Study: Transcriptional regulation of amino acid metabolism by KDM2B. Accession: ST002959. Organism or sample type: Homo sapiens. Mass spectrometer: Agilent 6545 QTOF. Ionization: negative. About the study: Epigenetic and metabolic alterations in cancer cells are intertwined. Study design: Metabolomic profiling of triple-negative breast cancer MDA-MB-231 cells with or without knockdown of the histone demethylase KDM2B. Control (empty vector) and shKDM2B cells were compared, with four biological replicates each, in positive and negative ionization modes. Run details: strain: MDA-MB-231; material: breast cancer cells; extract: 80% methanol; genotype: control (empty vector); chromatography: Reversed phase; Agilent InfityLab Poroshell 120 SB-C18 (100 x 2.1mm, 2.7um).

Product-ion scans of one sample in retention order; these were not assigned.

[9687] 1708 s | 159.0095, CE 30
159.0103 100
101.0036 17
130.9826 4
100.0078 4
115.0190 1
97.0282 1
72.9284 1
67.9198 1
116.0023 1

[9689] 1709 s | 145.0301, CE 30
145.0302 100
87.0244 26
101.0036 19
56.0211 8
137.1527 7
111.9812 7

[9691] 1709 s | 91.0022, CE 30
71.8552 100
72.9916 65
63.8922 63
76.7521 59

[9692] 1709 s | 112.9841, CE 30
68.9943 100
112.9848 4

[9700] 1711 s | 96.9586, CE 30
96.9584 100
78.9574 34
79.9557 3

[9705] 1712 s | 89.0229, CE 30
89.0226 100
60.9915 22
59.0125 11
71.3055 9
50.6565 6

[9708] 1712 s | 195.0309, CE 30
160.8404 100
89.0035 6
130.9910 4

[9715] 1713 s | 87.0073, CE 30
87.0075 100
72.9313 31
84.6235 29
51.2770 27
60.1275 26

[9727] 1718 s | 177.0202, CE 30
101.0036 100
146.0259 37
175.0039 20
133.0294 17
78.9574 16
100.0078 11
141.8671 9
131.0137 5
158.9247 4
92.9947 3
113.0008 3

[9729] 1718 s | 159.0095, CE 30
159.0103 100
101.0036 20
130.9825 6
100.0079 5
114.9875 2
97.0644 2
116.0023 1
102.9869 1
72.0497 1

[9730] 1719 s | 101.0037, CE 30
101.0035 100
67.8943 7
82.0817 6

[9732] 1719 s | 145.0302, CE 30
145.0302 100
101.0036 33
71.2473 19
87.0244 14
53.2829 9
113.4763 8
52.2301 8
105.2695 8
77.6652 8
52.6805 8
120.7143 8

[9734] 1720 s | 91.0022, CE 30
71.8541 100
72.9916 75
88.3807 57
58.1391 51
74.6165 47
63.5679 42

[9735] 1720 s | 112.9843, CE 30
68.9943 100
112.9837 5

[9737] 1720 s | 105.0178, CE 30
105.0178 100
72.9916 59
75.0075 16
59.0125 14
72.0538 4

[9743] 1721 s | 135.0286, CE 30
72.9296 100
135.0295 72
54.9293 62
118.0775 57

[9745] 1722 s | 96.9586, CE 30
96.9584 100
78.9574 34
79.9557 5

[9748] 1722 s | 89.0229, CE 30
89.0232 100
60.9915 9
72.9916 8
59.0125 7

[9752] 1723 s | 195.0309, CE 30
160.8404 100
130.9910 5
89.0034 5
61.0087 4

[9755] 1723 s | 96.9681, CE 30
78.9574 100
79.9556 17

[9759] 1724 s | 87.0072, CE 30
87.0075 100
80.2140 31

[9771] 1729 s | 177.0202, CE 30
101.0035 100
146.0258 38
175.0037 20
133.0307 16
78.9573 14
100.0077 11
177.0192 9
131.0149 8
158.9247 5
141.8673 4
174.0091 3

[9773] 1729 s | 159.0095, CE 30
159.0103 100
101.0036 19
130.9825 5
100.0079 5
115.0190 2
116.0023 1
72.9916 1

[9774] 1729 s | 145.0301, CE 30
145.0300 100
87.0244 31
101.0036 30
100.0078 14
81.9915 8

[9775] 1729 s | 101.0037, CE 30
101.0037 100
57.0333 13
99.0509 7

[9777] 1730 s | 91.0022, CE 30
72.9916 100
72.5014 67
71.7369 57
80.3600 56
79.6352 55
69.1942 52
50.8196 46

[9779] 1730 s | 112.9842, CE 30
68.9943 100
112.9848 4

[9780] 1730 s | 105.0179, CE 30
105.0179 100
72.9916 53
59.0125 14
75.0074 12
84.9315 4

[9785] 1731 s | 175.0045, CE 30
146.9594 100
146.0260 43
101.0037 37
100.0077 18
72.9917 17
145.0285 15
118.9649 10
131.0150 7
75.0068 7

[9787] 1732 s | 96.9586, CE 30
96.9584 100
78.9574 33
79.9556 4

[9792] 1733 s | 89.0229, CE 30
89.0232 100
60.9915 9
51.9335 6
79.4005 6

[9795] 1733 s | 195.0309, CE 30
160.8403 100
130.9908 6
89.0034 5

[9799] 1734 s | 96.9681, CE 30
78.9574 100
79.9557 13

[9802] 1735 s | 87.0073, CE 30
87.0075 100
62.9405 29

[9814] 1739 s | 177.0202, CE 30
101.0035 100
146.0257 39
175.0037 18
100.0075 15
78.9573 14
133.0293 14
141.8671 7
131.0153 7
158.9247 6

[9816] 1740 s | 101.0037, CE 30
101.0035 100
62.9599 8
51.9739 7

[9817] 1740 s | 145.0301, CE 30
145.0299 100
101.0036 26
87.0244 19
71.9454 12
60.9270 7
140.9280 7
100.0078 7

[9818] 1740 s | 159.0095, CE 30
159.0103 100
101.0037 19
100.0076 5
130.9823 5
102.9869 2
97.0644 1
116.0023 1
72.9319 1

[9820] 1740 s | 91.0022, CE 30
72.5026 100
55.4042 70
67.7159 66
88.1895 61
87.7395 59

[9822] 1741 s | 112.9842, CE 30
68.9943 100
112.9837 4
72.0567 3

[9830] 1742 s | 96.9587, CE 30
96.9584 100
78.9574 36
79.9555 4

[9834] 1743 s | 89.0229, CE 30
89.0233 100
60.9915 10
59.0125 9
76.9079 6
87.0075 6

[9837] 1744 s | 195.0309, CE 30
160.8403 100
130.9910 5
89.0042 4

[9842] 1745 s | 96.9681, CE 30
78.9574 100
79.9556 11

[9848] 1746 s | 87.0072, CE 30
87.0075 100
72.6574 49
68.2588 44

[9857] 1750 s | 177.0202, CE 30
101.0036 100
146.0259 35
175.0041 19
133.0295 16
100.0077 12
78.9574 11
177.0197 8
141.8673 5
131.0152 5
158.9247 4
113.0008 4

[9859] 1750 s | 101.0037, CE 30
101.0034 100
71.2467 21
62.2621 12
57.1298 9
95.2243 8

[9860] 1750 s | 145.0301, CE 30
145.0300 100
101.0036 26
87.0244 20
71.9448 8
100.0078 8

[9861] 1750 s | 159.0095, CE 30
159.0103 100
101.0037 19
100.0078 6
130.9825 5
97.0644 1
116.0023 1
115.0202 1
72.9916 1
82.9526 1

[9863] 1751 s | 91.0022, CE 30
72.5014 100
51.2199 72
77.4501 70
76.0641 65
65.4976 62
79.0947 59

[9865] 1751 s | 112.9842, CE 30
68.9943 100
112.9837 5
72.0567 4

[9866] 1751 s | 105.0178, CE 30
105.0178 100
72.9916 58
59.0125 20
75.0074 13

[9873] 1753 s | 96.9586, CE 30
96.9584 100
78.9574 36
79.9558 5

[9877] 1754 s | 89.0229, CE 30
89.0232 100
60.9915 22
71.3044 19

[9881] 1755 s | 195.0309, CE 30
160.8403 100
89.0034 5
130.9910 5

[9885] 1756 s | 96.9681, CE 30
78.9574 100
79.9557 12

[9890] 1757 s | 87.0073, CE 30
69.7251 100
87.0075 60
79.1267 25
57.5102 25

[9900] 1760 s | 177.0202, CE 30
101.0037 100
146.0259 32
175.0039 17
133.0295 15
78.9574 14
100.0078 12
141.8679 6
131.0137 5
113.0008 4
158.9247 3
134.0246 3

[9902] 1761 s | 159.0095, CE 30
159.0103 100
101.0036 20
100.0079 6
130.9824 4
115.0190 2
102.9869 2
116.0023 2
55.9341 1

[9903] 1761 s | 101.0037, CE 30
101.0035 100
64.9898 7
83.0531 6

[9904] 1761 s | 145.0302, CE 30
145.0297 100
101.0036 27
87.0244 23
72.9307 7

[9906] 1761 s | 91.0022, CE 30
72.5002 100
72.9916 71
65.8865 49

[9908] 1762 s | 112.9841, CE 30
68.9942 100
112.9837 4

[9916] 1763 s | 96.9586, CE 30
96.9584 100
78.9574 35
79.9558 6
72.2946 1

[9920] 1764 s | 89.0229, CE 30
89.0232 100
60.9915 9
59.0125 5
80.0235 5

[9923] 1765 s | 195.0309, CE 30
160.8403 100
130.9912 6
89.0034 5

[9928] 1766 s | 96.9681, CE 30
78.9574 100
79.9557 12

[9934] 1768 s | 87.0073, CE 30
87.0075 100
69.7235 43
68.2877 28
59.8714 27
57.6631 25

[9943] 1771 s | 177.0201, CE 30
101.0035 100
146.0258 38
175.0037 18
133.0307 16
78.9574 12
100.0078 11
177.0199 10
131.0151 8
141.8673 6
158.9247 3

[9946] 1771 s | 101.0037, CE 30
101.0036 100
71.2473 21
61.1015 8
59.1727 8

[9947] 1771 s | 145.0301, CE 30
145.0300 100
101.0036 42
87.0244 27
64.2610 9
69.6975 9
80.8046 8

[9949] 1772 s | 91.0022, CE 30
72.5008 100
79.1360 76
69.0481 71
66.3567 70
65.6190 66

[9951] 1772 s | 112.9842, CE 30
68.9943 100
112.9837 4

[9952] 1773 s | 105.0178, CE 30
105.0178 100
72.9916 60
59.0125 16
75.0075 15
80.9412 3

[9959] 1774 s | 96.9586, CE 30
96.9584 100
78.9574 34
79.9558 4

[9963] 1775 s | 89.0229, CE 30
89.0233 100
60.9915 13
59.0125 9
82.0267 6

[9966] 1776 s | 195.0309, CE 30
160.8404 100
130.9911 6
89.0039 6

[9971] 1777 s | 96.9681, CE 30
78.9574 100
79.9557 13

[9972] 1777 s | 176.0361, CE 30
101.0035 100
146.0257 62
100.0076 23
133.0308 14
78.9575 12
146.9607 12
176.0344 10
145.0282 7
131.0152 7
72.9916 6
158.9247 5
174.0091 4
132.0338 4
75.0074 4

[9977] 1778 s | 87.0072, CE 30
87.0075 100
72.6568 48
54.0941 28
51.1668 26

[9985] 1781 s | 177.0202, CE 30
101.0036 100
146.0259 39
133.0295 17
175.0040 17
100.0077 14
78.9574 13
177.0189 7
131.0142 7
141.8657 4
174.0091 4
158.9247 4

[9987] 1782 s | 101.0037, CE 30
101.0035 100
71.9431 9
82.3724 7

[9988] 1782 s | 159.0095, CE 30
159.0103 100
101.0037 18
100.0078 6
130.9824 4
115.0190 2
116.1589 1

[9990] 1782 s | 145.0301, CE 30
145.0299 100
87.0244 33
101.0036 17
65.5208 8

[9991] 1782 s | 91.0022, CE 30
72.9284 100
72.2631 72
53.4890 67
53.2486 65
86.2139 62

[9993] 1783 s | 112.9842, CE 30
68.9943 100
112.9848 5

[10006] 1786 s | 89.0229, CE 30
89.0233 100
72.9916 15
60.9915 14
59.0125 8
87.0075 7

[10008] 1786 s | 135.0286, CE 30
75.0074 100
135.0295 96
122.0576 59

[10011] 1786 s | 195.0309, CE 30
160.8403 100
130.9908 6
89.0034 5

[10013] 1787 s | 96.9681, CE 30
78.9574 100
79.9557 10

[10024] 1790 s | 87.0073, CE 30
87.0075 100
84.4922 27
72.5477 27
75.5246 26
72.6556 26
73.4373 26
50.7188 24
